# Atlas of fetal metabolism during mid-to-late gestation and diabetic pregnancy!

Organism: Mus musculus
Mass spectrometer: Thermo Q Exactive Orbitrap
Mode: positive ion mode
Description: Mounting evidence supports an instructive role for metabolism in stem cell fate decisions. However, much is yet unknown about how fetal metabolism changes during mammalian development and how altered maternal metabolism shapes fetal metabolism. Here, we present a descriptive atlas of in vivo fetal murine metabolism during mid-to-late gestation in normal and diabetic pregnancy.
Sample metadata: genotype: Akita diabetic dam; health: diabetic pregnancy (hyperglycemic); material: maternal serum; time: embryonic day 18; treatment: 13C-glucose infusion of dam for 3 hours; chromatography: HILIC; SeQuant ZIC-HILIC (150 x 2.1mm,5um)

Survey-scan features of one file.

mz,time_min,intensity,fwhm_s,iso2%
260.0730,6.41,6.9e4,23,-
349.2066,6.41,6.8e4,16,-
385.1271,6.41,5.2e4,16,-
112.0757,6.41,4.8e4,19,-
875.1298,6.41,4.0e4,23,-
875.2330,6.41,3.7e4,39,-
972.9252,6.41,3.3e4,42,-
230.1014,6.41,2.6e4,29,-
396.9145,6.41,2.2e4,20,-
391.9587,6.41,1.9e4,23,-
434.0364,6.41,1.6e4,13,-
357.2115,6.41,1.6e4,16,-
163.0530,6.47,2.5e5,73,-
148.0598,6.47,2.2e5,41,-
147.0218,6.47,9.6e4,20,-
175.1678,6.47,7.6e4,16,-
144.9816,6.47,7.5e4,36,-
276.1429,6.47,6.8e4,16,-
220.0807,6.47,6.7e4,35,-
175.1159,6.47,5.7e4,13,-
238.0912,6.47,4.5e4,32,-
286.1183,6.47,4.2e4,20,-
146.9799,6.47,3.8e4,29,-
133.0968,6.47,3.8e4,23,-
382.1988,6.47,3.8e4,33,-
190.1180,6.47,3.8e4,26,-
129.0655,6.47,3.1e4,19,-
281.1629,6.47,2.8e4,19,-
215.1381,6.47,2.2e4,13,-
104.0591,6.47,2.2e4,16,-
848.7937,6.47,2.0e4,16,-
266.1221,6.47,1.8e4,23,-
192.1224,6.52,3.0e4,16,-
156.1014,6.52,2.4e4,16,-
158.1171,6.57,6.6e4,26,-
221.0175,6.57,6.2e4,19,-
419.1365,6.57,4.8e4,16,-
342.2008,6.57,4.4e4,19,-
875.5315,6.57,3.2e4,32,-
104.0989,6.57,3.0e4,16,-
104.0823,6.57,2.5e4,26,-
315.1569,6.63,2.9e5,29,-
199.0359,6.63,2.4e5,23,-
361.1700,6.63,6.3e4,16,-
435.0772,6.63,6.1e4,16,-
262.1276,6.63,4.9e4,26,-
247.0569,6.63,4.7e4,16,-
440.2040,6.63,4.5e4,48,-
216.0622,6.63,4.5e4,16,-
402.1035,6.63,3.8e4,16,-
185.0552,6.63,3.6e4,13,-
334.1380,6.63,3.4e4,13,-
264.1078,6.68,4.1e5,19,-
127.0497,6.68,2.4e5,19,-
413.0954,6.68,2.0e5,19,-
211.0876,6.68,1.9e5,19,-
363.0640,6.68,1.4e5,16,-
315.0782,6.68,7.0e4,28,-
351.1568,6.68,6.1e4,13,-
318.9374,6.68,4.5e4,13,-
718.0178,6.68,4.5e4,16,-
761.0069,6.68,3.8e4,13,-
389.1144,6.68,3.6e4,13,-
980.9885,6.68,3.4e4,13,-
778.3941,6.68,2.9e4,19,-
136.0423,6.68,2.7e4,32,-
199.1685,6.68,1.9e4,48,-
166.1432,6.68,1.8e4,67,-
102.1278,6.74,2.3e5,22,-
176.1275,6.74,1.9e5,22,-
212.0633,6.74,1.3e5,44,-
313.9818,6.74,1.2e5,13,-
248.1118,6.74,1.0e5,19,-
168.0763,6.74,8.1e4,25,-
212.0519,6.74,6.7e4,31,-
757.0129,6.74,6.2e4,16,-
755.0160,6.74,3.8e4,13,-
190.0492,6.74,3.5e4,23,-
196.0801,6.74,2.9e4,42,-
272.1328,6.74,2.2e4,13,-
122.0268,6.79,3.3e5,28,-
165.0752,6.79,2.3e5,15,-
206.1323,6.79,2.0e5,15,-
186.0958,6.79,1.4e5,15,-
256.1015,6.79,1.4e5,15,-
76.0397,6.79,1.3e5,25,-
147.0646,6.79,9.6e4,15,-
210.0601,6.79,9.5e4,18,-
304.0848,6.79,9.4e4,13,-
263.0681,6.79,6.8e4,12,-
192.0497,6.79,6.6e4,18,-
212.1236,6.79,6.4e4,31,-
171.0953,6.79,6.0e4,12,-
228.1221,6.79,5.7e4,31,-
124.8970,6.79,5.5e4,13,-
226.1077,6.79,5.4e4,12,-
208.0880,6.79,4.5e4,12,-
111.0440,6.79,4.3e4,12,-
203.1219,6.79,4.1e4,12,-
287.1339,6.84,3.1e5,18,-
256.1200,6.84,3.1e5,15,-
228.1068,6.84,2.9e5,18,-
261.1368,6.84,2.9e5,15,-
286.1303,6.84,2.9e5,15,-
212.1268,6.84,2.7e5,31,-
212.0132,6.84,2.6e5,25,-
162.0754,6.84,2.5e5,22,-
257.1233,6.84,2.4e5,18,-
166.0696,6.84,2.4e5,15,-
176.0771,6.84,2.4e5,15,-
116.0454,6.84,1.7e5,12,-
212.1047,6.84,1.7e5,28,-
164.0287,6.84,1.4e5,12,-
210.0964,6.84,1.3e5,15,-
256.1643,6.84,1.2e5,44,-
284.9379,6.84,1.2e5,18,-
85.0287,6.84,1.2e5,15,-
301.0732,6.84,1.1e5,15,-
193.0941,6.84,1.1e5,60,-
203.0143,6.84,1.0e5,18,-
181.0700,6.84,1.0e5,12,-
669.1768,6.84,8.2e4,28,-
129.0543,6.84,7.9e4,15,-
202.0677,6.84,7.7e4,25,-
305.0793,6.84,7.1e4,15,-
167.0729,6.84,6.3e4,12,-
350.0999,6.84,6.2e4,15,-
270.1267,6.84,5.0e4,12,-
226.1275,6.84,4.2e4,15,-
218.1014,6.84,2.8e4,19,-
183.0960,6.89,4.0e5,18,-
310.1191,6.89,3.4e5,18,-
219.0256,6.89,3.0e5,37,-
308.0895,6.89,2.7e5,40,-
212.1113,6.89,2.5e5,18,-
223.0914,6.89,2.3e5,18,-
707.0722,6.89,2.3e5,15,-
338.0483,6.89,2.2e5,18,-
198.0671,6.89,2.2e5,15,-
305.1022,6.89,2.2e5,18,-
120.0738,6.89,2.1e5,21,-
169.0796,6.89,2.1e5,15,-
274.0898,6.89,2.0e5,18,-
198.0891,6.89,1.9e5,12,-
212.1750,6.89,1.9e5,44,-
340.0455,6.89,1.9e5,12,-
307.0246,6.89,1.8e5,15,-
198.0870,6.89,1.8e5,12,-
306.1055,6.89,1.7e5,15,-
151.0691,6.89,1.6e5,15,-
307.1087,6.89,1.5e5,21,-
213.0934,6.89,1.5e5,34,-
278.1083,6.89,1.5e5,12,-
212.0101,6.89,1.5e5,31,-
229.1113,6.89,1.5e5,15,-
280.1086,6.89,1.4e5,15,-
302.1430,6.89,1.4e5,15,-
146.0594,6.89,1.4e5,12,-
721.0513,6.89,1.4e5,18,-
127.0387,6.89,1.3e5,15,-
197.0064,6.89,1.3e5,18,-
404.1002,6.89,1.3e5,21,-
146.0524,6.89,1.2e5,15,-
292.1012,6.89,1.2e5,18,-
198.0423,6.89,1.2e5,15,-
185.1026,6.89,1.1e5,18,-
184.0994,6.89,1.1e5,18,-
282.9400,6.89,1.1e5,18,-
224.0932,6.89,1.0e5,12,-
277.0985,6.89,9.6e4,15,-
79.2288,6.89,9.5e4,12,-
177.0428,6.89,9.2e4,15,-
212.0727,6.89,9.0e4,34,-
499.0544,6.89,8.9e4,12,-
240.1163,6.89,8.8e4,18,-
179.0399,6.89,8.7e4,15,-
147.0557,6.89,8.3e4,15,-
258.1171,6.89,8.1e4,15,-
79.4507,6.89,8.0e4,12,-
444.0546,6.89,7.7e4,15,-
79.0069,6.89,7.7e4,12,-
440.9830,6.89,7.6e4,15,-
237.1061,6.89,7.3e4,18,-
144.0649,6.89,7.3e4,55,-
230.1134,6.89,7.2e4,15,-
442.9809,6.89,6.8e4,15,-
342.0426,6.89,6.7e4,12,-
285.0457,6.89,6.7e4,15,-
163.0787,6.89,6.7e4,25,-
320.0727,6.89,6.5e4,15,-
275.0920,6.89,6.5e4,15,-
276.0951,6.89,6.4e4,12,-
501.0510,6.89,6.3e4,12,-
448.0482,6.89,6.1e4,12,-
168.0955,6.89,6.1e4,37,-
276.1900,6.89,5.4e4,15,-
164.0823,6.89,5.3e4,15,-
174.0755,6.89,5.2e4,18,-
235.0994,6.89,5.0e4,21,-
383.2158,6.89,4.9e4,116,-
